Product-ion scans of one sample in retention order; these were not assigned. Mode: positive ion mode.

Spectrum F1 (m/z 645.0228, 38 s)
117.0691	91
270.0792	67
314.2047	64
314.8741	73
335.0695	67
379.9673	55
382.8614	58
385.9211	100
410.9910	55
413.0163	73
425.2475	100
426.8981	55
486.3631	100
486.9712	55
493.3607	85
555.9101	48
571.8806	58

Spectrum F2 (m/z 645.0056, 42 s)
238.9620	40
256.9786	51
354.2411	68
442.2868	53
465.9136	40
486.4322	45
499.8055	34
503.0274	47
527.7495	34
528.2513	100
536.9413	40
538.0579	47
542.0694	57
582.0238	34
594.7806	38
626.5135	32
635.5306	38

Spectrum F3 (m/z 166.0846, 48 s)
84.9585	15
120.0809	100
124.0876	5
129.0282	10
137.9847	6
142.9656	7
148.0888	5
151.0106	5
166.0883	62

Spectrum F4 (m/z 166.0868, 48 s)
84.9590	21
102.9447	6
103.0552	10
119.9511	6
120.0795	100
121.8819	4
124.0841	6
131.0438	7
166.0840	52

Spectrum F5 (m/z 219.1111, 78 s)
84.9611	16
105.0372	19
112.0725	26
152.0237	17
152.9290	15
171.0072	14
171.2058	12
172.9409	19
186.9346	26
194.9414	19
194.9798	14
203.1383	19
203.9313	23
215.8810	12
217.1045	100
219.1081	74

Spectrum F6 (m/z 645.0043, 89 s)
79.0193	48
135.0213	90
175.1104	43
265.3085	57
285.9674	43
401.7993	52
425.9794	45
464.9282	64
488.7551	48
494.8640	50
572.0239	43
615.1146	57
622.0240	40
645.0104	100

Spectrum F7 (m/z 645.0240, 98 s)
107.0396	100
184.9982	40
192.9477	67
306.0732	71
357.2355	53
385.0386	44
392.8695	44
401.1539	64
404.8239	49
414.0523	47
486.7520	76
490.2740	64
511.6976	80
515.7453	40
525.4073	49
533.8167	56
553.6235	40
562.6915	38
597.0047	40
598.7969	42
599.9962	58

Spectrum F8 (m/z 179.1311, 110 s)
119.0498	100
121.0248	21
126.9650	16
172.9533	25

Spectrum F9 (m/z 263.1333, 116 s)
87.0969	7
105.0337	4
166.9434	6
230.9809	6
238.9578	6
244.9363	5
258.0586	7
260.2643	5
261.1313	100

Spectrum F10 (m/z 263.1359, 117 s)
133.1014	3
194.9264	3
202.1268	5
212.9423	3
239.0143	3
241.0345	3
259.0812	4
260.8718	3
261.1301	100
263.1372	21

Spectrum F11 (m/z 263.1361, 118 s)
172.9507	5
185.0808	7
204.1383	5
209.0244	7
220.8817	5
225.0606	7
227.0841	7
230.9259	5
261.1298	100
263.1353	78

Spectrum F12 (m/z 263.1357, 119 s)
99.0464	2
135.1149	2
142.9992	2
155.8952	2
199.1602	2
201.0501	3
202.0900	1
203.0955	2
203.1590	2
204.1230	2
220.1397	2
256.0044	2
257.0312	2
260.1746	2
261.0430	3
261.1301	100
263.1345	20

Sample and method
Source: Homo sapiens
MS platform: maXis impact HD
Preparation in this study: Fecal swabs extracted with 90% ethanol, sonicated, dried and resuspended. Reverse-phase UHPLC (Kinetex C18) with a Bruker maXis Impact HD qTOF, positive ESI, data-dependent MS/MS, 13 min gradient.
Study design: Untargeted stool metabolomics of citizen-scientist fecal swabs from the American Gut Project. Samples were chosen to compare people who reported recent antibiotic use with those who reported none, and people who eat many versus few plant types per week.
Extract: 90% ethanol-water
Method: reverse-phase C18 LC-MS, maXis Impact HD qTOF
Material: stool (fecal swab)
Dataset: American Gut Phase 1 - Metabolomics
Accession: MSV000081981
